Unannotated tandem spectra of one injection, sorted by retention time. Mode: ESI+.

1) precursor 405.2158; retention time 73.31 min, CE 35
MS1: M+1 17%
#m/z|相対強度
387.3412|10000
213.1000|3130
377.3699|2463
275.2049|2411
369.3692|2095
359.3471|1542
235.1007|1097
166.9826|639
341.4233|611
343.2833|536

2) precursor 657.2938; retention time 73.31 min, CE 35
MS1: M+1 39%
#m/z|相対強度
639.5526|10000
405.1880|8843
638.5528|7754
530.6570|3767
577.3186|3064
611.5718|2329
507.0699|2144
568.5164|1469
253.1996|1345
607.4172|1324

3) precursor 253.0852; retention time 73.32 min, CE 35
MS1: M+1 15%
#m/z|相対強度
151.0779|10000
238.1062|1505
128.9834|855
225.2657|850
179.1597|379
152.0587|292
197.1862|236
122.8302|220

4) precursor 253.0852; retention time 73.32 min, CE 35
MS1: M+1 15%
#m/z|相対強度
151.0295|10000
238.1936|3522
129.0379|1566
152.0211|1095
225.2433|692
239.1649|439
211.2341|416
130.0157|390
226.2360|322

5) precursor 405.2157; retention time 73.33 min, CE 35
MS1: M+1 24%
#m/z|相対強度
387.2960|10000
213.0569|3376
275.2224|2952
369.2554|2576
377.2601|2491
359.3022|1854
235.0684|1135
343.3322|663
341.3459|406
167.0607|399

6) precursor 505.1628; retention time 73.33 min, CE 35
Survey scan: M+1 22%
#m/z|相対強度
253.1939|10000
487.3205|2761
459.2123|2678
405.4038|1245
486.5215|1220
469.3347|870
378.7384|803
475.2747|795
401.3352|601
263.2289|599

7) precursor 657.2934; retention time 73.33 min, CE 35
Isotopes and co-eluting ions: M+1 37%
#m/z|相対強度
638.6448|10000
639.4211|4424
405.2281|2255
597.2681|1562
625.0905|1552
433.3154|1046
523.6776|886
465.2179|814
283.1248|776
503.5497|765

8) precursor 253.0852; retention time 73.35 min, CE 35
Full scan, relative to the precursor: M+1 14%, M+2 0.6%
#m/z|相対強度
150.9496|10000
129.0271|1267
238.1300|1121
152.0175|625
197.1311|519
225.1395|513
239.1115|503
169.0995|448
166.9693|356
185.1976|262

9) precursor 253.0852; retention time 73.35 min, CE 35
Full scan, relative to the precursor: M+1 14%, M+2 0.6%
#m/z|相対強度
151.0732|10000
152.0508|2421
238.0445|1177
225.2668|994
128.9324|856
197.2004|840
179.0814|656
168.0571|417
169.9945|352
185.0847|314

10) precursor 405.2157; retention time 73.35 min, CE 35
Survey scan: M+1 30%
#m/z|相対強度
387.2785|10000
213.1006|3450
369.2989|2793
275.3328|2490
359.4114|1338
235.0822|1100
341.1877|536
167.1150|535
343.3311|409
293.1942|395

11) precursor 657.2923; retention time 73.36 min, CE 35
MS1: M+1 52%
#m/z|相対強度
638.6208|10000
639.6293|4277
405.1310|3479
526.8954|2454
530.7404|1692
325.2970|1577
599.8538|957
634.5601|947
460.4119|876
399.2494|862

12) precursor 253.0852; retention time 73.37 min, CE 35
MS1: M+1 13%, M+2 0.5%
#m/z|相対強度
150.9798|10000
225.2436|897
129.0280|895
238.1034|826
152.0496|751
239.0853|555
169.1874|364
179.0950|293
197.1198|267
185.1060|256

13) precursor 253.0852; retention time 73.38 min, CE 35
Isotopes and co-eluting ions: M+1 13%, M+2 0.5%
#m/z|相対強度
151.0499|10000
151.9989|2659
238.1611|1622
224.9228|1285
128.9998|933
239.1113|846
186.2111|529
226.1734|499
197.1477|483
170.2004|425

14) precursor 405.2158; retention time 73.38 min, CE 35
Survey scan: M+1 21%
#m/z|相対強度
387.2737|10000
213.1566|3335
275.1558|2551
369.2902|2512
377.2989|2505
359.3155|1650
235.1155|1039
341.3649|579
343.3991|566
167.0402|420

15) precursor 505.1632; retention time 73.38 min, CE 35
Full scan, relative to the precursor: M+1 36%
#m/z|相対強度
253.0830|10000
487.4515|4932
459.3064|1902
486.4266|1652
447.5155|1509
460.3221|1349
469.0230|1210
445.5049|1042
337.2747|949
461.4665|839

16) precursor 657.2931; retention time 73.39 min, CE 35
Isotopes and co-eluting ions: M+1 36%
#m/z|相対強度
638.6073|10000
639.6207|5605
404.9001|4812
485.4015|1738
597.5544|1709
507.1952|1624
363.2376|1421
521.0328|1344
621.4716|1307
415.1511|1294

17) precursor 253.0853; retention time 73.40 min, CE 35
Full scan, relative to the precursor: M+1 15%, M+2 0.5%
#m/z|相対強度
151.0488|10000
238.0532|2042
128.9664|1720
152.0391|928
167.2097|919
239.1589|713
185.2133|634
197.1471|633
225.1428|449

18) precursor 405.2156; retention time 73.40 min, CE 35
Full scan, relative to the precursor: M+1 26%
#m/z|相対強度
387.2825|10000
213.0656|3442
275.2701|2474
369.2663|2321
377.3826|2115
359.3374|1461
235.1776|1068
343.3227|564
341.1789|560
167.1206|490

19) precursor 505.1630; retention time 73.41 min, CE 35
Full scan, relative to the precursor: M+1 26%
#m/z|相対強度
487.3475|10000
253.2362|9556
486.5011|6821
461.1596|5547
459.2437|3669
468.2793|3433
417.1989|3167
337.1250|2954
473.4677|2532
440.0262|2158

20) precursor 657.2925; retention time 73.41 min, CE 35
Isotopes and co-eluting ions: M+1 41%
#m/z|相対強度
638.6695|10000
639.6429|4937
405.4371|2401
618.6348|1820
637.7296|1742
577.6331|1721
624.6606|1603
585.1817|1333
611.4670|1317
443.1390|1281

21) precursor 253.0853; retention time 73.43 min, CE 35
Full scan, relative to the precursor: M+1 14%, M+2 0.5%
#m/z|相対強度
150.9725|10000
238.1061|2316
152.0300|1529
225.1543|1163
128.9684|1146
185.1479|634
239.1224|600
197.1031|338

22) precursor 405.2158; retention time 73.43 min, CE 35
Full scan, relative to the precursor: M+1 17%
#m/z|相対強度
387.2830|10000
213.1536|3569
275.2477|2844
377.3132|2646
369.2854|2549
359.2921|1571
235.1223|1091
343.3734|695
341.2675|625
167.1032|380

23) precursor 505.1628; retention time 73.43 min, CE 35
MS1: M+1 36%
#m/z|相対強度
487.1933|10000
253.2005|7744
459.1213|2932
496.4251|2561
446.8356|2490
430.9364|2196
415.1325|2147
475.5663|1267
483.4333|1255
445.3267|1219

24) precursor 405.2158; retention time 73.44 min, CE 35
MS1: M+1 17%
#m/z|相対強度
387.3127|10000
213.0893|3936
275.2003|2781
388.3745|2549
377.3514|2375
369.3245|2168
359.2695|1382
235.1574|1238
370.2808|696
378.3340|589

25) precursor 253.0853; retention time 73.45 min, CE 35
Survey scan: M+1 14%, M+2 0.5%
#m/z|相対強度
150.9726|10000
238.1012|2213
128.9902|2207
152.0501|961
239.1539|808
225.2658|756
197.0810|628
179.0906|398
169.0780|352
232.0844|306

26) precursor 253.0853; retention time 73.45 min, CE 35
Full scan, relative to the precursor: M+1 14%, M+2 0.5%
#m/z|相対強度
150.9978|10000
152.0303|1735
238.1034|1187
129.0714|951
225.1847|860
197.1271|735
239.1102|647
226.1537|415
185.0592|363

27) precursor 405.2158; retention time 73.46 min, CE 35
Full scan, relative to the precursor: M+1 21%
#m/z|相対強度
387.2768|10000
213.0563|3345
377.3747|2646
275.1765|2510
369.3230|2209
359.3840|1477
235.1514|1049
343.3612|576
167.0611|514
341.2627|447

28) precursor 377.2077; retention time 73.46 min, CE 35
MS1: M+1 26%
#m/z|相対強度
146.9137|10000
129.0563|1881
359.3698|1188
118.9564|288

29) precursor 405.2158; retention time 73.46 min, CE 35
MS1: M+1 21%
#m/z|相対強度
387.3169|10000
213.1210|4128
275.2729|2810
388.2773|2629
377.3709|2299
369.3084|2257
359.3298|1487
235.1215|1230
378.4370|677
370.3359|641

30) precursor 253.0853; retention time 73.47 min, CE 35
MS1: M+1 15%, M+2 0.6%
#m/z|相対強度
150.9895|10000
238.1960|1902
152.0345|1013
225.2319|948
239.0984|783
128.8600|726
166.9844|597
169.0987|572
197.1557|339
251.1346|244

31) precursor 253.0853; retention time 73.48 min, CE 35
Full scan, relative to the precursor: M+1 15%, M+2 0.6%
#m/z|相対強度
151.0070|10000
238.1252|1515
152.0508|1252
129.0561|1105
225.1416|830
239.1490|575
197.1635|375

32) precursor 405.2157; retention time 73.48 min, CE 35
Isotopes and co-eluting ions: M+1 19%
#m/z|相対強度
387.2737|10000
213.1313|3330
377.3334|2380
275.2003|2316
369.3590|1862
359.2882|1552
235.1411|1125
343.3719|565
167.1024|459
341.2743|444

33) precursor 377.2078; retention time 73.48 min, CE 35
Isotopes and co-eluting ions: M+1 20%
#m/z|相対強度
146.9754|10000
128.9313|1917
359.3112|997
119.0185|239

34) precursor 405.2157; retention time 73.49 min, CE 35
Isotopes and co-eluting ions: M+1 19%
#m/z|相対強度
387.3123|10000
213.0890|4194
275.2620|2937
377.3666|2681
369.2886|2479
388.3143|2369
359.3418|1644
235.1626|1313
370.3996|637
167.1467|598

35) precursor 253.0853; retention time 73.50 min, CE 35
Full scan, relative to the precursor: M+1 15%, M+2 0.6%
#m/z|相対強度
151.0439|10000
238.1930|1663
197.1764|902
152.1609|534
129.0011|315
169.1539|255
157.0696|222
238.9618|215

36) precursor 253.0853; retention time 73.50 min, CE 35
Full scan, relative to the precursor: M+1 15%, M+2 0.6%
#m/z|相対強度
150.9674|10000
238.1132|1695
225.0582|871
129.0576|855
152.0590|777
185.2128|586
197.1150|514
239.1009|469
179.1337|447
183.1432|434

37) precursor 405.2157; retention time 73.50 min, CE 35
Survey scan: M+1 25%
#m/z|相対強度
387.2714|10000
213.0984|3716
377.3429|2820
275.2526|2627
369.3323|2585
359.2773|1544
235.0710|1219
341.3613|537
343.2929|522
167.0540|496

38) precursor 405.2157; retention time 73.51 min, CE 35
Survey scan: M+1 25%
#m/z|相対強度
387.2884|10000
213.0794|4163
275.2301|2793
388.2885|2673
377.3361|2593
369.2959|2439
359.3112|1573
235.1083|1172
370.3993|724
378.3770|620

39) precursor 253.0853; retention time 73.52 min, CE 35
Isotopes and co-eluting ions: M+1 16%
#m/z|相対強度
151.0622|10000
238.1667|1605
225.1459|1064
129.0369|640
167.1358|562
169.1752|448
152.0500|352
185.1624|330
183.1340|288
102.9830|231

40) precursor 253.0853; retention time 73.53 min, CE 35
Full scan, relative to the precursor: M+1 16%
#m/z|相対強度
150.9640|10000
237.9791|1622
152.0600|1170
129.0501|1071
225.1091|698
239.0467|503
197.1574|425
167.0111|297
168.9943|265
184.9830|256

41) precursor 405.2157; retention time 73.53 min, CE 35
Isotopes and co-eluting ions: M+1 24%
#m/z|相対強度
387.3188|10000
213.0640|3408
275.2646|2866
377.3847|2429
369.4227|2307
359.3039|1733
235.2007|1218
386.6525|709
343.3361|668
166.9799|614

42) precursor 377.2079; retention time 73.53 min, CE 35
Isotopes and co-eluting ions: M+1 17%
#m/z|相対強度
146.9556|10000
128.9231|1989
359.4066|831
146.0270|536
118.9622|294

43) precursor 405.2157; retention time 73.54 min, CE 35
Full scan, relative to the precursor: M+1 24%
#m/z|相対強度
387.3193|10000
213.0710|4214
388.2642|2747
275.2782|2742
377.3194|2559
369.3146|2539
359.2890|1536
235.1262|1164
370.3366|702
341.3069|616

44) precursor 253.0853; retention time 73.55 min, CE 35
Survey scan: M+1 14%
#m/z|相対強度
150.9976|10000
238.2014|1697
225.1651|1310
129.0433|1088
152.0683|920
197.0705|651
185.0258|366
165.1768|268
167.0620|267
169.1909|224

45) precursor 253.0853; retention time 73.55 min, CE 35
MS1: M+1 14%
#m/z|相対強度
150.9796|10000
225.1572|1099
238.1291|1085
151.9438|959
128.9950|678
197.1454|376
185.1778|362
102.9327|289
179.1261|268
166.9900|258

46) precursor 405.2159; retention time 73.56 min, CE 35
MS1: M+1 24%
#m/z|相対強度
387.2507|10000
213.0339|3728
275.2243|2646
377.2855|2576
369.3728|2441
359.2732|1674
235.1790|1060
341.3520|559
167.0950|465
343.4166|461

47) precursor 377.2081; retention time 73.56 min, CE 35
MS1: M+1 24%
#m/z|相対強度
146.9349|10000
129.0152|2197
359.2083|916
119.0121|311

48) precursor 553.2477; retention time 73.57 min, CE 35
#m/z|相対強度
405.2996|10000
423.1918|1095
477.3113|861
404.4304|753
535.4356|285
329.2298|201

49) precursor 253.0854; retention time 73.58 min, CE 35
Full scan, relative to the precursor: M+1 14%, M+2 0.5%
#m/z|相対強度
151.0041|10000
238.1006|1960
129.0128|1124
225.0751|729
152.0275|635
197.1345|343
166.8179|338
239.1101|324
178.9786|274

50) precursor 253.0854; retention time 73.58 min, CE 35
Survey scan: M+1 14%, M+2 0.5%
#m/z|相対強度
151.0273|10000
238.0659|1917
128.9533|1264
152.0744|994
225.1066|784
197.1562|429
179.1359|397
239.1772|390

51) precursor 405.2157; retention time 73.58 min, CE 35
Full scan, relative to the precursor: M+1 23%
#m/z|相対強度
387.2785|10000
213.1710|3088
275.1821|2522
369.3120|2277
377.3201|2008
359.2678|1644
235.1275|1107
341.3770|717
167.1338|445
293.2913|341

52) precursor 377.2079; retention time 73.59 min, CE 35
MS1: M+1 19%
#m/z|相対強度
147.0011|10000
128.9084|2322
359.3024|943
146.1707|861
118.8620|362

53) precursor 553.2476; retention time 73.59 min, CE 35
#m/z|相対強度
405.2751|10000
477.3219|1008
423.2494|685
535.4299|413

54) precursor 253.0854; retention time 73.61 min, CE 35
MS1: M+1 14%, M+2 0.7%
#m/z|相対強度
150.9518|10000
238.1692|1776
197.0663|1041
225.2143|947
129.0958|892
152.0259|771
185.1920|648
239.1375|471
107.1140|315

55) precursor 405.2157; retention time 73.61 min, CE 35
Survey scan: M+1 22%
#m/z|相対強度
387.2961|10000
213.1036|3193
275.1578|2520
369.3706|2317
377.3464|2244
359.2900|1398
235.0554|1204
343.4172|581
341.2971|551
167.0493|403

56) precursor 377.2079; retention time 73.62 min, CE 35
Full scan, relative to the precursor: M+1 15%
#m/z|相対強度
146.9590|10000
129.0414|2056
359.2657|1014
145.8952|406
119.0323|352

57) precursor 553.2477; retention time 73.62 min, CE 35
#m/z|相対強度
405.2755|10000
477.3076|936
423.2960|641
535.4263|272

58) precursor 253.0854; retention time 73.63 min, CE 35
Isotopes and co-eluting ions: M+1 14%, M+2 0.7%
#m/z|相対強度
151.0114|10000
238.1468|2032
152.1534|1174
128.9688|981
225.1876|887
239.1325|645
179.1828|592
197.1113|559
167.1362|346
235.1474|304

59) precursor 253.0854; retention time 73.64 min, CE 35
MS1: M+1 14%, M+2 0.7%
#m/z|相対強度
150.9984|10000
238.1197|1527
152.0317|1144
128.9723|848
225.2002|641
167.1144|567
197.0881|443
239.2620|371
185.1526|288

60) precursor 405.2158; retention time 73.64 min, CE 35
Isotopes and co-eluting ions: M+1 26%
#m/z|相対強度
387.3158|10000
213.1097|3462
377.2251|2830
369.2288|2673
275.3361|2642
359.2944|1875
235.2038|1256
341.2940|839
343.3358|644
166.9716|472

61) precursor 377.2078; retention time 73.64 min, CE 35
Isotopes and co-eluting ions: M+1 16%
#m/z|相対強度
146.9650|10000
128.9522|2181
359.3138|930
146.0667|541
119.0183|316

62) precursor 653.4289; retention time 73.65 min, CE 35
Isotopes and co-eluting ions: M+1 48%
#m/z|相対強度
635.4898|10000
603.4195|3518
634.8837|2527
427.3682|1035
621.4680|529

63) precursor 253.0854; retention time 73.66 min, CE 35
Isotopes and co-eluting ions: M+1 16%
#m/z|相対強度
151.0105|10000
238.1635|1359
129.0052|1282
225.1816|792
152.0440|673
239.0988|555
167.1389|445
123.0715|276
185.2057|257
155.0550|238

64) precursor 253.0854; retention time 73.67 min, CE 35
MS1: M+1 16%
#m/z|相対強度
151.0130|10000
151.9897|1500
238.0573|1449
129.0158|1035
225.1842|969
185.0692|609
197.2541|542
239.0892|421
168.8569|401
167.1111|324

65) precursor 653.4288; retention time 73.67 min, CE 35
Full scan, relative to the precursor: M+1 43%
#m/z|相対強度
635.6276|10000
634.9693|4539
603.4102|4004
427.3959|1230
621.4422|884

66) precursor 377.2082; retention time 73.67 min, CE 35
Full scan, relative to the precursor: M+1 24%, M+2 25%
#m/z|相対強度
146.9837|10000
128.9640|2119
359.1984|1281
146.1567|692
118.9119|312

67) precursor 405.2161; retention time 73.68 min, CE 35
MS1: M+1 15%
#m/z|相対強度
387.2665|10000
213.1690|3022
275.3250|2654
377.4344|2554
369.3728|2389
359.3034|1774
235.1817|991
341.2635|917
167.1089|529
343.4223|526

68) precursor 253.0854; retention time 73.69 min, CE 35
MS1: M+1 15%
#m/z|相対強度
151.0033|10000
238.0743|2396
129.0507|1013
225.2300|702
239.0891|592
196.9673|575
166.9376|493
179.1519|464
206.9359|450
152.0361|373

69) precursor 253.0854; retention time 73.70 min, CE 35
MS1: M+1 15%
#m/z|相対強度
150.9848|10000
238.0407|1154
225.1240|1092
152.0519|850
129.0396|714
167.1987|323
239.1167|300
197.2020|270
251.1275|267

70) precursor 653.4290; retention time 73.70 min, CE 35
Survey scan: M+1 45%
#m/z|相対強度
635.3915|10000
603.3942|2771
427.3509|687
621.2739|493

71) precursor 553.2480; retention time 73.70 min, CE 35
#m/z|相対強度
405.3284|10000
477.4044|746
423.2154|725
404.4335|675
535.4262|406
422.4675|217

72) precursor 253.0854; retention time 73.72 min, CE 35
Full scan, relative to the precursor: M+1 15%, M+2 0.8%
#m/z|相対強度
150.9868|10000
237.9910|1401
128.9918|900
225.1106|884
152.0018|859
167.0452|602
235.2153|531
185.1538|391
197.0760|362
239.1961|238

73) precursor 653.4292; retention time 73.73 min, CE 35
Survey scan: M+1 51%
#m/z|相対強度
635.5187|10000
603.6500|2607
634.8369|2373
427.3030|871
602.9932|743
621.5110|378

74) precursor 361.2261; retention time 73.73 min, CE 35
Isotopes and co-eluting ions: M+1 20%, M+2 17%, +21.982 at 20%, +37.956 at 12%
#m/z|相対強度
343.2300|10000
301.2195|5161
273.1827|1566
207.0522|784
195.1621|406
277.2122|405
283.2607|403
191.0689|323
281.2310|316
315.2891|302

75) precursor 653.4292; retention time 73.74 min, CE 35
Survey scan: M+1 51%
#m/z|相対強度
635.5157|10000
636.4916|2827
603.5099|2095
427.3338|752
604.5521|750
621.3550|468

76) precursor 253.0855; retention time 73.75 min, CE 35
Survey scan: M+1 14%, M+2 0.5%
#m/z|相対強度
150.9945|10000
238.1728|2023
128.9958|1215
224.9633|1071
104.8682|426
152.1189|424
103.0170|315
179.0939|282
235.2458|281
154.1381|256

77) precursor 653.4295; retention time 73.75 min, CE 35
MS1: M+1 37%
#m/z|相対強度
635.3823|10000
603.4961|2240
427.3036|742
621.4337|370
602.8358|309

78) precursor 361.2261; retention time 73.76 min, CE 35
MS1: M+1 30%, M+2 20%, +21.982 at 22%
#m/z|相対強度
343.2374|10000
301.3085|4688
273.3163|1628
207.1075|988
195.1970|400
277.2479|358
191.1064|342
283.2156|324
289.2722|307
315.2784|298

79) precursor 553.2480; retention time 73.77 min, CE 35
#m/z|相対強度
405.2731|10000
423.2427|767
477.5086|538
535.4003|342
476.8954|240

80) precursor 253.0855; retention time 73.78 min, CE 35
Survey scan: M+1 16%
#m/z|相対強度
151.0717|10000
225.2630|1748
238.0978|1711
129.1184|1079
197.1075|729
183.1388|607
103.0310|397
207.1422|345
169.1836|327
239.0928|277

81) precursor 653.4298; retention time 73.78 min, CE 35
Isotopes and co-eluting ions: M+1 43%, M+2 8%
#m/z|相対強度
635.3691|10000
603.4018|2734
427.4312|770
621.3721|354

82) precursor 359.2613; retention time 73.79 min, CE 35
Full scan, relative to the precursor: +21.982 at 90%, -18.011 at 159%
#m/z|相対強度
343.2508|10000
301.2156|5371
273.2044|1707
325.3159|1305
207.0224|952
195.1039|492
283.2163|363
277.1949|340
315.2605|323
191.1187|315

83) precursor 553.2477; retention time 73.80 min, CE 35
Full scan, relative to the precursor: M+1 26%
#m/z|相対強度
405.2686|10000
423.1892|756
477.4381|617
535.4151|342
180.9593|237

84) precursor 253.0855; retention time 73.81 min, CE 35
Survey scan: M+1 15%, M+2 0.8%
#m/z|相対強度
150.9941|10000
238.1366|1230
128.9723|945
225.1336|824
151.9186|643
179.1427|520
185.2182|263
197.1232|246
165.0888|217
140.9613|215

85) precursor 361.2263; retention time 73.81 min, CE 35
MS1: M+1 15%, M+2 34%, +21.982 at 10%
#m/z|相対強度
343.2722|10000
301.2001|5566
273.2176|1864
207.1201|891
195.0920|391
277.2978|379
191.0590|335
148.9936|321
283.1573|303
297.3554|285

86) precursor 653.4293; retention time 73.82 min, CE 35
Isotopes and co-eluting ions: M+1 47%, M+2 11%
#m/z|相対強度
635.3630|10000
603.4814|2246
427.3569|661
621.3436|475
602.7441|385

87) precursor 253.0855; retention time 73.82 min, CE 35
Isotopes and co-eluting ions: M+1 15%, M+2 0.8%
#m/z|相対強度
150.9910|10000
238.1028|1464
129.0160|1018
152.0443|929
225.2216|772
197.1597|513
167.1165|437
179.0619|431
239.0691|356
185.0790|276

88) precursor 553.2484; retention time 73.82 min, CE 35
#m/z|相対強度
405.3414|10000
477.3228|993
423.3129|775
404.4318|476
535.1492|431
181.0303|208

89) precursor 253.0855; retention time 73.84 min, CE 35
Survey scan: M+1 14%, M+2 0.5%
#m/z|相対強度
150.9968|10000
238.1174|1827
128.9930|1581
225.1876|960
152.0282|630
197.1969|578
184.9777|448
239.2132|409
167.0382|363
235.1374|293

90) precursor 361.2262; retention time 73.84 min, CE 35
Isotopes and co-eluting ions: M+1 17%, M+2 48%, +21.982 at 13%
#m/z|相対強度
343.2951|10000
301.2050|5479
273.1985|1658
325.2288|1353
207.1485|777
195.0455|504
283.2922|438
277.2966|424
259.2880|303
149.0623|298

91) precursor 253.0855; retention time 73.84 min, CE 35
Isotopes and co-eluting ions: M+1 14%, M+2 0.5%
#m/z|相対強度
150.9953|10000
238.0929|2144
152.0370|1343
128.9441|901
225.0605|866
197.1770|533
167.0401|405
179.2232|296

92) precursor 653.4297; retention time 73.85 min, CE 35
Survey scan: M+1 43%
#m/z|相対強度
635.3881|10000
603.6703|1917
603.0486|1002
427.4302|595
621.2958|425

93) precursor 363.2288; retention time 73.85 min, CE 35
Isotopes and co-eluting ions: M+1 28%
#m/z|相対強度
132.9900|10000
344.3018|3923
302.2358|2659
345.2950|1567
274.2020|697
326.2429|561
303.3581|295
278.2673|246
319.2854|230
131.8467|217

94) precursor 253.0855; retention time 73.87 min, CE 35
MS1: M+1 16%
#m/z|相対強度
151.0433|10000
225.0827|1244
129.0495|1028
238.1409|974
152.0235|775
235.1639|506
239.0743|459
167.1974|367
155.8418|255
185.0737|236

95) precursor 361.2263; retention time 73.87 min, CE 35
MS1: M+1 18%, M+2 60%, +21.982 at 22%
#m/z|相対強度
343.2840|10000
301.2082|5229
273.1954|1542
325.2869|1201
207.0947|798
195.1574|452
283.3211|436
277.2014|340
281.3466|314
315.3487|311

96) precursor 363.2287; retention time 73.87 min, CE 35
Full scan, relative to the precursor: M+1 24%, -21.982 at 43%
#m/z|相対強度
132.9908|10000
344.3147|3416
302.2706|1927
345.3582|1366
274.2454|595
326.2084|533
303.3228|405
278.3288|261
132.0951|247
284.2413|241

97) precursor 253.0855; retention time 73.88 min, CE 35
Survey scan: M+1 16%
#m/z|相対強度
151.0414|10000
238.2074|1490
225.1668|1140
128.9410|1114
152.0330|1095
197.2310|476
179.1633|421
239.2581|350
167.1326|294

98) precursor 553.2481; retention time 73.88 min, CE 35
#m/z|相対強度
405.2681|10000
423.1125|1016
477.4227|687
535.3656|415

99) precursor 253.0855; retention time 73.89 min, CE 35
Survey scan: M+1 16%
#m/z|相対強度
151.0108|10000
129.0431|1426
238.1947|1021
225.1572|974
235.1347|654
152.0659|634
197.1608|538
251.0835|298
239.2240|290
195.2438|240

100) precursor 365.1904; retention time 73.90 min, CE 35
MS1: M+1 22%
#m/z|相対強度
123.0063|10000
243.1144|3899
275.1551|2563
133.0586|1583
347.2459|987
346.3676|498
134.0625|490
277.2585|265
319.3417|263

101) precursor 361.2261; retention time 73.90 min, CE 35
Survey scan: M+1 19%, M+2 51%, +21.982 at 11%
#m/z|相対強度
343.3148|10000
301.2224|6040
273.2799|2017
325.2643|1126
207.1062|963
283.3140|484
195.1734|430
315.2758|400
149.0296|328
191.1098|312

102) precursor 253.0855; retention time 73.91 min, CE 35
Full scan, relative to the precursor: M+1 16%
#m/z|相対強度
150.9859|10000
238.0448|1586
151.9779|1268
129.0490|1065
225.0698|992
197.1593|740
239.1051|583
185.0526|421
103.0447|291
167.2035|282

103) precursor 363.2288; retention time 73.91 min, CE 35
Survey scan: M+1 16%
#m/z|相対強度
132.9822|10000
344.3034|2433
302.2495|1558
345.3174|1327
326.3145|358
274.3069|351
301.2363|325
278.2613|233
303.2699|220
284.1809|216

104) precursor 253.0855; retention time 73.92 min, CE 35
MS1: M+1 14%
#m/z|相対強度
150.9601|10000
238.2081|1459
225.1369|1396
128.9556|859
151.9932|607
235.0967|576
166.8607|419
197.1463|417
226.0747|355
194.7702|314

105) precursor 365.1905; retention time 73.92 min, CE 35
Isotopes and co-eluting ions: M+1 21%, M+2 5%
#m/z|相対強度
122.9485|10000
243.2201|3857
275.1564|2290
347.2683|852
133.0515|734
134.0882|293
277.3184|262
121.9099|244

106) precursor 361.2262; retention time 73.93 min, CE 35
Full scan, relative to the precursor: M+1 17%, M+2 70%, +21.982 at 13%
#m/z|相対強度
343.2694|10000
301.2106|5176
273.2305|1718
325.2508|1245
207.1027|948
195.2003|448
283.2676|391
191.1974|341
315.2576|331
149.0254|314

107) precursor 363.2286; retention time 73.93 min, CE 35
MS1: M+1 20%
#m/z|相対強度
132.9872|10000
344.3052|2659
302.2404|1451
345.2508|984
274.2667|437
326.2173|393
301.3305|256
303.3673|254

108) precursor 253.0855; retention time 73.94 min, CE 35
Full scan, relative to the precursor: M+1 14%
#m/z|相対強度
150.9852|10000
238.1257|1618
152.0510|1291
129.0671|1134
225.1198|863
197.1149|470
226.0443|429
235.2073|395
185.0876|326
169.1530|320

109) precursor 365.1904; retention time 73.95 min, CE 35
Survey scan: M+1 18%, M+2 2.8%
#m/z|相対強度
122.9183|10000
243.1123|3994
275.2146|2590
347.3216|776
133.0695|642
122.1028|302
277.2201|223

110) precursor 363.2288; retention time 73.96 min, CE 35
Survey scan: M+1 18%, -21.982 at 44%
#m/z|相対強度
132.9889|10000
344.3194|2372
302.2752|1350
345.3461|1163
326.2822|358
132.1038|345
303.3328|259
301.3042|218

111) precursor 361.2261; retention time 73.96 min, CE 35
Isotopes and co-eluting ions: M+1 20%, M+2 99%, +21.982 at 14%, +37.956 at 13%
#m/z|相対強度
343.3099|10000
301.2502|5977
273.2273|1693
325.3506|1356
207.1112|920
283.3157|564
277.2103|483
315.2519|442
195.1771|430
149.0858|406

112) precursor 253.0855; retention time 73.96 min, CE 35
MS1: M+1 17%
#m/z|相対強度
150.9729|10000
238.0618|1743
152.0863|1171
129.0302|865
225.2015|620
239.2008|431
166.9753|407
197.0412|316

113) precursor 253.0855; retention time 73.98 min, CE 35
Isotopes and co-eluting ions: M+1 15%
#m/z|相対強度
151.0344|10000
238.0508|1436
225.1601|1385
152.0965|1058
129.0349|752
197.0838|587
235.2418|431
103.1421|403
226.0680|307
239.1512|300

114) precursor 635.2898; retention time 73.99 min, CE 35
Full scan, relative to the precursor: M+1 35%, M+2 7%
#m/z|相対強度
487.3500|10000
383.2911|8501
297.1957|7080
357.3427|2549
559.5618|1416
385.3706|1373
401.2858|1223
617.5297|967
486.3226|850
205.1018|817

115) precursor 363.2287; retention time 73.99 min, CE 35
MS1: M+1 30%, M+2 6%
#m/z|相対強度
133.0736|10000
344.3171|2317
302.2592|1244
345.3627|1165
274.2474|373
326.2922|349
132.0405|254
301.0873|253

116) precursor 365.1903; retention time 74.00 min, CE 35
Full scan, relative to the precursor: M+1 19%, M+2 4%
#m/z|相対強度
122.9418|10000
243.1177|3420
275.1816|2710
347.3091|664

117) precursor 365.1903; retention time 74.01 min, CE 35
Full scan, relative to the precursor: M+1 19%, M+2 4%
#m/z|相対強度
122.9371|10000
243.0900|2969
275.1341|1812
347.1348|851
244.1824|645
276.1426|372
124.0182|354

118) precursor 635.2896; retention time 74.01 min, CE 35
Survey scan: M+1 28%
#m/z|相対強度
487.2736|10000
383.3522|8643
297.1567|5894
357.3094|3071
559.3754|1429
385.3919|1309
401.2968|1053
617.4323|1031
486.2388|919
309.2128|791

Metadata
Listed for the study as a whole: Petroselinum crispum, blank sample
Acquired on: LTQ-FT (Thermo Fisher Scientific)
This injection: tissue: root; treatment: cultivation shelf grown, 15N labeled; organism: Petroselinum crispum
Data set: LC-MS analysis of parsley
